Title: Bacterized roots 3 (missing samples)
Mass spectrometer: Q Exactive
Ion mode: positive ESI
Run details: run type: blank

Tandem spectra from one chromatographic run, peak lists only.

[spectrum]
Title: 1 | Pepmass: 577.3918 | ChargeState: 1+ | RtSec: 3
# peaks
240.982 / 63
254.961 / 100
254.997 / 63
256.977 / 41
258.992 / 17
268.977 / 44
270.992 / 30
272.972 / 24
274.987 / 33
325.075 / 67
327.092 / 15
339.054 / 11
339.091 / 35
341.074 / 11
341.104 / 12
409.168 / 50
411.185 / 16
423.184 / 18
425.206 / 13
493.261 / 21
495.277 / 21
509.294 / 11

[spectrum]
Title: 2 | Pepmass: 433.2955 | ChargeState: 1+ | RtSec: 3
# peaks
111.925 / 2
143.143 / 2
197.010 / 17
198.990 / 12
213.005 / 32
214.984 / 43
217.001 / 4
229.000 / 100
230.979 / 9
231.016 / 5
232.995 / 27
247.010 / 38
248.989 / 11
267.088 / 22
281.103 / 21
283.083 / 13
297.098 / 13
299.078 / 9
301.092 / 2
317.088 / 3
404.909 / 2
433.296 / 63

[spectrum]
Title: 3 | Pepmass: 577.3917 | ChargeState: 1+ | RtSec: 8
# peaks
240.982 / 69
254.961 / 100
254.997 / 60
256.977 / 38
258.993 / 14
268.976 / 38
270.992 / 23
272.972 / 23
274.987 / 28
289.003 / 11
325.075 / 68
327.091 / 13
339.053 / 13
339.091 / 33
341.069 / 10
409.168 / 55
411.185 / 16
423.185 / 15
425.206 / 9
493.263 / 28
495.278 / 16
509.292 / 8

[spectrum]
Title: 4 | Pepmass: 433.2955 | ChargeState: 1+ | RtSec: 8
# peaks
197.010 / 18
198.990 / 13
210.989 / 4
213.005 / 35
214.985 / 39
217.001 / 3
228.977 / 5
229.000 / 100
230.979 / 8
231.016 / 5
232.995 / 27
247.010 / 37
248.990 / 11
267.088 / 20
281.104 / 24
283.083 / 16
297.098 / 12
299.078 / 9
301.093 / 3
317.087 / 4
351.181 / 4
433.295 / 64

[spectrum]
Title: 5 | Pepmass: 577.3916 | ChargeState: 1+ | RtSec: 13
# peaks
240.982 / 66
254.961 / 100
254.997 / 60
256.977 / 35
258.992 / 16
268.977 / 44
270.992 / 28
272.972 / 25
274.987 / 26
289.003 / 10
325.075 / 63
327.091 / 13
339.054 / 10
339.091 / 28
341.069 / 12
341.107 / 9
409.168 / 40
411.185 / 16
423.184 / 16
425.207 / 10
493.262 / 21
495.277 / 13

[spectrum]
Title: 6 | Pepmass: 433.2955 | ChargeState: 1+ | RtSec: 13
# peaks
197.010 / 17
198.989 / 12
210.989 / 3
213.005 / 27
214.984 / 38
217.000 / 5
229.000 / 100
230.979 / 9
231.016 / 4
232.995 / 23
247.011 / 37
248.989 / 11
267.089 / 19
281.104 / 18
283.083 / 13
297.098 / 13
299.077 / 8
351.183 / 5
353.342 / 3
427.980 / 3
428.042 / 2
433.295 / 61

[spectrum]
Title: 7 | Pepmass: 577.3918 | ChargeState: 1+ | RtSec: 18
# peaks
240.982 / 68
254.961 / 100
254.998 / 58
256.977 / 32
258.993 / 12
268.977 / 43
270.992 / 23
272.972 / 26
274.988 / 27
289.003 / 11
325.075 / 60
327.091 / 10
339.053 / 10
339.091 / 34
341.104 / 10
409.169 / 48
411.183 / 15
423.185 / 15
425.208 / 11
493.262 / 22
495.278 / 18
509.292 / 11

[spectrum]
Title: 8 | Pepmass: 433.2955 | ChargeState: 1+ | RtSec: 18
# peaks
179.109 / 2
197.010 / 15
198.990 / 12
210.990 / 3
213.005 / 28
214.984 / 40
217.002 / 2
229.000 / 100
230.980 / 6
231.015 / 5
232.995 / 21
247.011 / 36
248.991 / 10
267.088 / 13
274.966 / 2
281.104 / 19
283.083 / 14
297.098 / 10
299.078 / 10
351.182 / 4
367.172 / 3
433.296 / 52

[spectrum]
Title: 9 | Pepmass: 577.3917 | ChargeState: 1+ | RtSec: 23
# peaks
240.982 / 64
254.962 / 100
254.998 / 66
256.977 / 36
258.993 / 16
268.977 / 50
270.993 / 22
272.972 / 23
274.987 / 27
289.003 / 10
325.075 / 68
327.090 / 16
339.054 / 12
339.092 / 36
341.073 / 10
341.105 / 12
409.169 / 52
411.184 / 13
423.184 / 17
425.207 / 10
493.262 / 26
495.278 / 16

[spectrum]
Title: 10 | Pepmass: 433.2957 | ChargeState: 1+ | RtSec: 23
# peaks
197.010 / 21
198.990 / 10
213.005 / 33
214.984 / 46
217.001 / 3
229.000 / 100
230.980 / 10
231.016 / 4
232.995 / 27
247.011 / 45
247.035 / 4
248.990 / 12
267.088 / 20
281.104 / 17
283.083 / 11
283.959 / 3
297.099 / 12
299.078 / 10
317.087 / 4
351.181 / 5
409.842 / 3
433.296 / 71

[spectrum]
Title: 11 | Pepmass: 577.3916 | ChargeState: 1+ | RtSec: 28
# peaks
240.982 / 63
254.961 / 100
254.997 / 57
256.977 / 39
257.013 / 9
258.992 / 14
268.977 / 45
270.992 / 24
272.971 / 21
274.987 / 23
289.002 / 12
325.075 / 61
327.090 / 14
339.054 / 8
339.091 / 30
341.070 / 11
341.108 / 8
409.169 / 46
411.183 / 14
423.185 / 17
493.260 / 19
495.279 / 19

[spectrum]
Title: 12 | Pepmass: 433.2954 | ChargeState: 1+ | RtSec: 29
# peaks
197.010 / 19
198.989 / 13
210.989 / 2
213.005 / 30
214.984 / 42
215.005 / 3
217.000 / 3
229.000 / 100
230.980 / 9
231.016 / 4
232.994 / 23
247.010 / 38
248.990 / 14
267.088 / 20
281.104 / 22
283.083 / 13
297.099 / 12
299.078 / 9
301.093 / 3
317.088 / 3
351.183 / 5
433.296 / 64

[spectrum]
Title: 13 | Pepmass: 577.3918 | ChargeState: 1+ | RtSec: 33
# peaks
240.982 / 67
254.961 / 100
254.998 / 57
256.977 / 43
257.012 / 11
258.992 / 15
268.976 / 48
270.993 / 23
272.972 / 21
274.987 / 24
289.003 / 10
325.075 / 51
327.090 / 11
339.090 / 33
341.069 / 10
341.108 / 10
409.168 / 38
411.184 / 13
423.184 / 18
425.202 / 13
493.263 / 24
495.279 / 17

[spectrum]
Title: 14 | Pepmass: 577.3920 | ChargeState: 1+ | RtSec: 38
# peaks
240.982 / 74
254.962 / 100
254.998 / 65
256.977 / 45
257.014 / 10
258.994 / 16
268.976 / 43
270.992 / 26
272.972 / 21
273.008 / 9
274.988 / 38
289.003 / 9
325.075 / 67
327.093 / 14
339.092 / 36
341.070 / 8
409.169 / 47
411.186 / 17
423.184 / 17
493.261 / 27
495.279 / 21
509.295 / 13

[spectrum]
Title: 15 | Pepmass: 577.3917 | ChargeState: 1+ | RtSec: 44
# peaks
240.982 / 62
254.961 / 100
254.997 / 59
256.977 / 34
258.993 / 9
268.976 / 35
270.992 / 26
272.972 / 26
274.987 / 29
289.003 / 10
325.076 / 57
327.091 / 14
339.054 / 8
339.091 / 29
341.068 / 10
341.108 / 9
409.169 / 46
411.185 / 13
423.183 / 11
493.261 / 22
495.278 / 17
509.294 / 8

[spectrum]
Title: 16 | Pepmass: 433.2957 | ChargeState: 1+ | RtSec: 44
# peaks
197.010 / 15
198.989 / 11
210.990 / 4
211.132 / 4
213.005 / 34
214.984 / 49
217.000 / 7
229.000 / 100
230.979 / 12
232.995 / 23
247.010 / 41
248.990 / 8
267.088 / 27
268.702 / 4
281.102 / 19
283.082 / 14
297.100 / 13
299.079 / 10
301.092 / 5
317.089 / 4
351.181 / 5
433.296 / 83

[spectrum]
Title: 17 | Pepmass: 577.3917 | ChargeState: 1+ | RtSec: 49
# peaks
240.982 / 63
254.961 / 100
254.997 / 61
256.976 / 42
257.012 / 13
258.993 / 15
268.976 / 53
270.992 / 16
272.972 / 20
274.987 / 23
325.075 / 67
327.091 / 12
339.053 / 13
339.091 / 30
341.107 / 13
409.169 / 52
411.183 / 18
423.184 / 19
425.199 / 13
493.262 / 14
495.278 / 16
509.293 / 11

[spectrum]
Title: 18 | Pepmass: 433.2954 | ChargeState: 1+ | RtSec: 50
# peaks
81.991 / 3
169.023 / 3
197.011 / 17
198.990 / 11
213.005 / 38
214.984 / 40
216.998 / 5
229.000 / 100
230.980 / 10
231.015 / 8
232.995 / 25
244.307 / 3
247.010 / 40
248.990 / 11
267.088 / 16
281.103 / 23
283.083 / 14
297.099 / 11
299.079 / 7
306.831 / 3
317.968 / 3
433.296 / 57

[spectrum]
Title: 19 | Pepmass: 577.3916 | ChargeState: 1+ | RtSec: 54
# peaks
240.982 / 68
254.961 / 100
254.997 / 66
256.977 / 40
258.992 / 18
268.976 / 46
270.993 / 26
272.972 / 23
274.987 / 27
289.002 / 9
325.075 / 67
327.090 / 12
339.053 / 10
339.091 / 40
341.069 / 8
341.107 / 12
409.168 / 47
411.184 / 18
423.185 / 23
425.199 / 11
493.262 / 23
495.279 / 21

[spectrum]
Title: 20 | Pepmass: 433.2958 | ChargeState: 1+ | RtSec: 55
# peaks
197.010 / 19
198.990 / 9
213.005 / 34
214.984 / 44
229.000 / 100
230.978 / 8
231.016 / 5
232.995 / 21
234.875 / 4
247.010 / 44
248.990 / 8
267.089 / 19
281.103 / 21
283.083 / 16
297.098 / 10
299.077 / 10
433.296 / 72

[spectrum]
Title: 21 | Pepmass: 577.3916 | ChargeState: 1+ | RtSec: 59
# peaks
240.982 / 71
254.961 / 100
254.997 / 68
256.977 / 40
258.993 / 13
268.977 / 41
270.993 / 28
272.971 / 25
274.988 / 30
289.003 / 11
325.075 / 77
327.090 / 18
339.053 / 11
339.091 / 41
341.071 / 12
341.106 / 17
409.168 / 59
411.184 / 16
423.184 / 26
425.199 / 17
493.263 / 25
495.277 / 19

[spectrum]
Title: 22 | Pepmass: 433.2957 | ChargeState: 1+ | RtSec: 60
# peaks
98.871 / 3
129.868 / 4
189.918 / 3
197.010 / 18
198.989 / 13
213.005 / 30
214.985 / 37
217.001 / 4
228.977 / 5
229.000 / 100
230.979 / 7
231.016 / 5
232.994 / 19
247.010 / 34
248.990 / 8
267.088 / 16
281.103 / 20
283.083 / 9
297.098 / 10
299.078 / 8
317.092 / 4
433.296 / 58

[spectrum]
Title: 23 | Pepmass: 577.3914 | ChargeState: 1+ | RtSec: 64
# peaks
240.982 / 78
254.961 / 100
254.997 / 59
256.977 / 38
257.013 / 12
258.992 / 16
268.977 / 45
270.993 / 20
272.971 / 27
274.987 / 22
289.002 / 14
325.075 / 61
327.091 / 9
339.091 / 28
341.069 / 11
341.107 / 10
409.168 / 56
411.185 / 11
423.185 / 14
425.199 / 10
493.263 / 23
495.278 / 22

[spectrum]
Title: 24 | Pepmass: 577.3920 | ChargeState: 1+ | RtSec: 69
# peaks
240.982 / 68
254.962 / 100
254.998 / 63
256.978 / 41
258.992 / 19
268.977 / 44
270.992 / 23
272.972 / 23
274.988 / 32
325.076 / 73
327.093 / 11
339.053 / 8
339.090 / 41
341.071 / 12
341.108 / 12
409.168 / 53
411.185 / 23
423.184 / 23
425.205 / 17
493.265 / 19
495.277 / 21
509.297 / 13

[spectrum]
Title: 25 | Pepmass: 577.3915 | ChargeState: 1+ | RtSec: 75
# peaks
240.982 / 72
254.961 / 100
254.998 / 67
256.977 / 40
258.992 / 15
268.976 / 51
270.992 / 26
272.972 / 28
274.987 / 28
289.003 / 13
325.075 / 80
327.091 / 14
339.053 / 14
339.091 / 37
341.069 / 11
341.107 / 12
409.170 / 45
411.185 / 13
423.184 / 20
493.265 / 34
495.278 / 20
509.293 / 10

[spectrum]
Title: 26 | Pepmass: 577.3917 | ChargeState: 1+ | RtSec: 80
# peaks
240.982 / 61
254.962 / 100
254.998 / 61
256.977 / 37
258.992 / 12
268.976 / 47
270.993 / 19
272.971 / 27
274.987 / 18
289.003 / 13
325.075 / 61
327.091 / 11
339.054 / 11
339.092 / 25
341.107 / 8
409.167 / 43
411.186 / 9
423.185 / 17
425.203 / 10
493.264 / 16
495.279 / 14
509.296 / 8

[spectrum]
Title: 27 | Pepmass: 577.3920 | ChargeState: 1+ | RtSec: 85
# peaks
240.982 / 63
254.961 / 100
254.998 / 58
256.977 / 38
258.993 / 16
268.977 / 47
270.992 / 18
272.971 / 26
274.987 / 26
325.075 / 71
327.091 / 18
339.053 / 9
339.091 / 35
341.070 / 10
341.107 / 9
355.085 / 11
409.169 / 48
411.183 / 16
423.184 / 18
425.200 / 17
493.264 / 26
495.276 / 21

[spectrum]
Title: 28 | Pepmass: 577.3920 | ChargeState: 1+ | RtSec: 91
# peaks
240.982 / 57
254.961 / 100
254.997 / 64
256.977 / 51
258.993 / 19
268.977 / 45
270.993 / 21
272.973 / 26
274.987 / 33
289.004 / 13
325.075 / 63
327.090 / 15
339.055 / 11
339.091 / 35
341.108 / 14
355.087 / 11
409.168 / 62
411.186 / 13
423.184 / 20
425.200 / 12
493.261 / 24
509.294 / 11

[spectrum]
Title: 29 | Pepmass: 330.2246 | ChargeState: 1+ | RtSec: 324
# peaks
153.002 / 12
155.018 / 17
171.013 / 100
194.028 / 5
221.101 / 4
223.117 / 11
239.111 / 35
246.132 / 3
307.210 / 24

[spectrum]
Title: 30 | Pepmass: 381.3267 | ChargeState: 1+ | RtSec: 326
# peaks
76.055 / 1
89.060 / 1
113.016 / 2
129.047 / 13
131.026 / 2
145.042 / 17
147.021 / 1
347.287 / 2
363.318 / 8
365.296 / 4
381.327 / 100

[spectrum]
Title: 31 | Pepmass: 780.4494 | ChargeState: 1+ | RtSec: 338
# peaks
124.936 / 15
142.947 / 3
167.979 / 36
176.991 / 6
182.978 / 2
185.989 / 10
222.857 / 1
225.041 / 1
226.020 / 4
323.193 / 16
339.341 / 1
437.204 / 24
439.401 / 1
459.185 / 15
502.228 / 17
737.408 / 4
757.849 / 2
780.449 / 100

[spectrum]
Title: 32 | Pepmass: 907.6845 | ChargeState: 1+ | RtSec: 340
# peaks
147.119 / 10
171.013 / 32
197.010 / 18
213.005 / 26
214.984 / 42
229.000 / 100
232.995 / 17
240.983 / 15
247.011 / 34
254.961 / 15
254.997 / 14
267.088 / 17
268.977 / 11
281.104 / 16
283.082 / 14
307.209 / 9
325.074 / 14
339.092 / 9
409.171 / 9
433.295 / 67
475.392 / 9
601.483 / 93

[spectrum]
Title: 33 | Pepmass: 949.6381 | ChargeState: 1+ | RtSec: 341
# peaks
75.026 / 18
77.041 / 28
79.021 / 9
83.085 / 13
91.057 / 100
93.036 / 50
95.015 / 10
105.072 / 34
114.072 / 8
116.052 / 8
119.088 / 11
133.103 / 21
147.119 / 79
161.134 / 7
170.135 / 12
217.196 / 8
229.000 / 7
231.212 / 7
316.943 / 6
555.206 / 7
863.534 / 8
933.615 / 21

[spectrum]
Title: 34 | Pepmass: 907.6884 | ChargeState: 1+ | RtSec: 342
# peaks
91.057 / 9
171.013 / 24
197.011 / 12
198.989 / 10
213.006 / 20
214.984 / 38
229.000 / 100
232.995 / 25
239.112 / 10
240.982 / 12
247.010 / 33
248.991 / 11
254.961 / 16
254.998 / 11
267.088 / 16
281.104 / 14
283.083 / 9
297.096 / 10
307.210 / 11
433.295 / 63
475.399 / 12
601.482 / 100

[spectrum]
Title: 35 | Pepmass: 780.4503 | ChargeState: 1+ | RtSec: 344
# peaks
100.947 / 4
124.937 / 14
141.126 / 4
142.947 / 5
167.979 / 34
176.991 / 6
185.989 / 9
226.020 / 5
228.998 / 4
285.008 / 6
323.194 / 19
365.675 / 4
418.348 / 4
437.205 / 25
437.258 / 4
459.186 / 14
502.225 / 19
601.482 / 5
746.806 / 4
780.451 / 100

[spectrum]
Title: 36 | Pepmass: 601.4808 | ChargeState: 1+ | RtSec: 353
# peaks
96.019 / 4
125.901 / 4
167.996 / 5
197.010 / 21
198.226 / 4
198.990 / 13
213.005 / 29
214.984 / 41
219.967 / 4
229.000 / 100
230.979 / 9
232.994 / 18
236.074 / 4
247.011 / 33
248.012 / 4
248.991 / 10
267.088 / 9
281.104 / 9
297.098 / 5
299.076 / 7
470.044 / 4
601.480 / 86

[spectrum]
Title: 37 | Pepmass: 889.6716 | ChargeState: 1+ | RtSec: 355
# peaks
75.026 / 23
77.041 / 22
79.021 / 13
83.085 / 14
91.057 / 85
93.036 / 58
95.015 / 11
105.072 / 26
114.073 / 12
117.072 / 9
119.088 / 14
133.103 / 21
147.119 / 100
161.135 / 7
165.129 / 10
170.135 / 16
217.197 / 23
231.213 / 14
240.947 / 7
254.962 / 10
315.307 / 14
385.382 / 9

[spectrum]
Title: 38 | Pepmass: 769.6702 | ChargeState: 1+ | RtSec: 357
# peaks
197.010 / 20
198.991 / 12
210.990 / 4
213.005 / 31
214.984 / 37
217.000 / 5
229.000 / 100
230.979 / 7
231.016 / 5
232.995 / 26
236.022 / 3
237.999 / 5
247.010 / 40
248.990 / 11
252.016 / 5
267.089 / 3
281.103 / 5
283.083 / 3
303.088 / 3
328.067 / 3
435.275 / 4
769.669 / 85

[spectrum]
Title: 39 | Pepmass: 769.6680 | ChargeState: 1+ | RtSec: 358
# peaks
87.871 / 3
120.886 / 2
197.010 / 21
198.989 / 12
212.186 / 3
213.005 / 31
214.984 / 53
229.000 / 100
230.980 / 9
231.014 / 3
232.995 / 25
247.010 / 33
248.990 / 12
252.016 / 4
267.088 / 4
281.104 / 3
297.097 / 4
317.248 / 4
435.275 / 5
554.461 / 3
769.668 / 83

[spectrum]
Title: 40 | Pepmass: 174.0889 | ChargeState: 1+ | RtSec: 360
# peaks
92.036 / 35
93.044 / 1
94.052 / 1
96.031 / 2
106.052 / 6
107.047 / 3
110.047 / 2
111.055 / 7
132.055 / 5
133.063 / 56
134.070 / 3
147.078 / 6
148.976 / 2
150.924 / 1
150.974 / 24
159.066 / 1
165.008 / 2
174.089 / 100

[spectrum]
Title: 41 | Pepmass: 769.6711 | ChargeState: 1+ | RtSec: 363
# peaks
93.047 / 3
197.011 / 17
198.990 / 11
210.990 / 3
213.005 / 28
214.984 / 51
217.001 / 5
229.000 / 100
230.980 / 11
231.016 / 6
232.994 / 26
247.011 / 35
248.990 / 8
252.016 / 5
267.089 / 8
267.138 / 3
281.104 / 3
393.264 / 3
397.958 / 3
435.274 / 5
461.827 / 3
769.670 / 99

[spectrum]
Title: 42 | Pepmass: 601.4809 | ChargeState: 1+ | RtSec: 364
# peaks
150.886 / 4
197.011 / 16
198.990 / 10
213.005 / 35
214.984 / 43
229.000 / 100
229.021 / 7
230.980 / 9
231.018 / 5
232.995 / 28
247.010 / 43
248.989 / 8
252.017 / 5
267.089 / 9
281.104 / 8
283.083 / 7
297.099 / 5
299.080 / 4
342.986 / 4
443.187 / 5
465.000 / 4
601.481 / 79

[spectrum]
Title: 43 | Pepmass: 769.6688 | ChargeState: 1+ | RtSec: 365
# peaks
197.011 / 18
198.989 / 12
213.005 / 25
214.984 / 40
217.001 / 4
229.000 / 89
230.980 / 7
232.995 / 23
236.020 / 2
237.998 / 3
247.010 / 33
248.989 / 13
252.016 / 4
267.087 / 3
281.102 / 7
297.101 / 4
435.274 / 6
449.290 / 3
457.309 / 2
769.669 / 100

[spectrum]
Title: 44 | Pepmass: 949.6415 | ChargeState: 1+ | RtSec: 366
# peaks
75.026 / 25
77.041 / 33
79.021 / 17
83.085 / 12
91.057 / 100
93.036 / 51
95.016 / 11
105.072 / 33
114.073 / 10
116.052 / 7
117.073 / 8
133.104 / 12
147.119 / 78
161.135 / 10
170.135 / 16
217.198 / 9
231.214 / 10
315.307 / 8
555.208 / 7
723.391 / 7
863.536 / 9
933.611 / 22

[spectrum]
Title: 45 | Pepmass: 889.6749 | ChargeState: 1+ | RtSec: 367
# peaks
75.026 / 21
77.041 / 21
79.021 / 9
83.085 / 12
91.057 / 84
93.036 / 47
95.015 / 9
105.072 / 28
114.073 / 12
116.052 / 9
117.072 / 11
129.108 / 8
133.103 / 24
147.119 / 100
161.135 / 6
170.135 / 12
217.197 / 19
231.213 / 11
254.962 / 7
315.306 / 13
385.381 / 10
873.636 / 7

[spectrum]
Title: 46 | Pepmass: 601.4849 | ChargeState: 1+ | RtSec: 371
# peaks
85.089 / 3
91.865 / 5
178.224 / 4
197.010 / 17
198.989 / 7
213.005 / 24
214.984 / 42
229.000 / 100
230.979 / 10
232.995 / 29
238.002 / 4
247.011 / 38
248.989 / 13
252.016 / 8
267.088 / 9
281.103 / 8
283.082 / 7
297.099 / 8
299.078 / 8
329.782 / 3
577.365 / 4
601.481 / 95

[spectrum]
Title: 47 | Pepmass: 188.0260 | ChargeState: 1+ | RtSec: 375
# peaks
105.953 / 7
121.965 / 7
123.963 / 100
146.979 / 36
146.997 / 17
164.990 / 7
165.007 / 46
175.003 / 3
188.023 / 7

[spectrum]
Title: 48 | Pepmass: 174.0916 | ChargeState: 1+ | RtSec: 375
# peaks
92.036 / 31
94.052 / 1
96.031 / 2
106.052 / 6
107.047 / 3
110.047 / 1
111.054 / 5
132.055 / 4
133.062 / 52
134.070 / 2
136.049 / 1
147.078 / 5
148.976 / 2
150.974 / 16
159.066 / 1
165.008 / 2
174.089 / 100

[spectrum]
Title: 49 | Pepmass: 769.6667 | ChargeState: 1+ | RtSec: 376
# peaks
90.119 / 2
197.010 / 17
198.990 / 14
200.095 / 2
210.990 / 3
213.005 / 31
214.984 / 37
229.000 / 100
230.980 / 8
232.995 / 29
236.021 / 3
247.011 / 28
248.990 / 10
252.015 / 6
267.087 / 4
281.104 / 3
283.082 / 2
435.270 / 3
769.668 / 92

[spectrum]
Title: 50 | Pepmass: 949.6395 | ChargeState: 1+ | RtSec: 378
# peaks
75.026 / 16
77.041 / 20
79.021 / 12
83.085 / 14
91.057 / 100
93.036 / 51
95.015 / 13
105.072 / 38
114.073 / 10
115.093 / 5
117.072 / 10
119.088 / 7
129.109 / 6
133.103 / 13
147.119 / 62
161.134 / 10
170.135 / 8
217.197 / 10
555.206 / 6
723.396 / 8
863.528 / 8
933.609 / 19

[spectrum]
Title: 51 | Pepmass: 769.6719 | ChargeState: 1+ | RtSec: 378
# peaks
124.082 / 3
192.979 / 3
197.010 / 21
198.990 / 11
210.989 / 3
213.005 / 27
214.984 / 44
229.000 / 100
230.980 / 12
231.015 / 3
232.995 / 23
247.010 / 36
248.989 / 11
252.015 / 5
267.089 / 6
281.105 / 4
283.084 / 4
297.097 / 3
306.180 / 2
435.275 / 4
449.290 / 5
769.669 / 92

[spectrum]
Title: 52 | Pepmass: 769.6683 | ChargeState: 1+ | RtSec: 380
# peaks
147.843 / 2
197.011 / 15
198.989 / 11
210.988 / 4
213.005 / 30
214.984 / 48
229.000 / 100
230.979 / 7
231.016 / 5
232.994 / 21
247.010 / 36
248.989 / 10
252.016 / 9
267.089 / 3
281.103 / 4
283.082 / 3
435.275 / 8
769.668 / 88

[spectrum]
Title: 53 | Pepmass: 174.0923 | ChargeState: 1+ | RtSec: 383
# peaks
92.036 / 36
93.044 / 2
94.052 / 2
96.031 / 2
106.052 / 6
107.047 / 3
110.047 / 2
111.055 / 7
132.055 / 4
133.063 / 56
134.071 / 3
147.066 / 1
147.078 / 7
148.976 / 2
150.974 / 20
165.007 / 3
165.052 / 2
174.089 / 100

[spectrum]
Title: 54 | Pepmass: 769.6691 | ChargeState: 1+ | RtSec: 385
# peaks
192.979 / 3
197.010 / 21
198.990 / 10
213.005 / 32
214.984 / 46
216.999 / 4
229.000 / 100
230.979 / 11
231.017 / 6
232.995 / 29
238.001 / 4
247.010 / 36
248.989 / 9
252.017 / 4
267.088 / 4
281.102 / 3
283.083 / 3
316.767 / 2
395.062 / 3
435.272 / 4
449.291 / 3
769.668 / 79

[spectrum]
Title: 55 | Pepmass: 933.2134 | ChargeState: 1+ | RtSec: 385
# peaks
78.042 / 4
91.057 / 5
144.095 / 5
147.119 / 8
195.764 / 5
334.874 / 5
346.708 / 4
496.013 / 5
503.975 / 5
924.274 / 5
933.216 / 100

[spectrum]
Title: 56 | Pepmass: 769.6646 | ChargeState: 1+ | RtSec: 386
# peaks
111.851 / 2
143.009 / 2
197.011 / 18
198.990 / 11
210.990 / 4
213.005 / 29
214.984 / 41
229.000 / 100
230.980 / 9
231.015 / 4
232.995 / 22
238.001 / 3
247.010 / 30
248.989 / 11
252.016 / 7
281.104 / 4
435.274 / 3
449.292 / 3
521.041 / 2
712.352 / 3
769.669 / 90

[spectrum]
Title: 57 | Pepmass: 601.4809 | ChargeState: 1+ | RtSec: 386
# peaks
91.870 / 6
163.063 / 4
197.010 / 18
198.990 / 14
213.006 / 28
214.984 / 42
229.000 / 100
230.979 / 6
232.994 / 22
247.011 / 33
248.990 / 15
267.088 / 10
281.104 / 8
283.083 / 10
286.983 / 4
297.095 / 4
297.976 / 5
299.080 / 7
483.318 / 5
601.480 / 86

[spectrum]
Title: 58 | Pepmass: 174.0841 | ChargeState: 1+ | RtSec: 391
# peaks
92.036 / 52
94.052 / 3
96.031 / 3
106.052 / 9
107.047 / 5
110.046 / 2
111.055 / 14
121.062 / 2
132.055 / 9
133.063 / 100
134.071 / 5
147.078 / 10
148.976 / 4
150.974 / 30
165.008 / 4

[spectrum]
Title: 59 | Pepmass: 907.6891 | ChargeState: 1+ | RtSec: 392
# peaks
147.119 / 8
171.013 / 19
197.009 / 13
198.990 / 14
213.005 / 37
214.984 / 35
229.000 / 100
230.979 / 12
232.995 / 14
240.983 / 17
247.011 / 31
254.961 / 18
254.998 / 9
267.088 / 15
281.104 / 18
283.083 / 11
297.100 / 12
307.208 / 12
325.075 / 12
433.295 / 64
475.395 / 11
601.481 / 89

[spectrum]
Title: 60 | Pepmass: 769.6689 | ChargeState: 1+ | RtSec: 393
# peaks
168.938 / 3
197.010 / 19
198.990 / 15
200.249 / 3
213.005 / 33
214.984 / 41
229.000 / 100
230.980 / 14
231.016 / 6
232.995 / 22
236.022 / 4
238.000 / 4
247.010 / 39
248.990 / 13
252.016 / 5
267.090 / 5
281.105 / 4
388.912 / 4
435.276 / 4
769.669 / 100
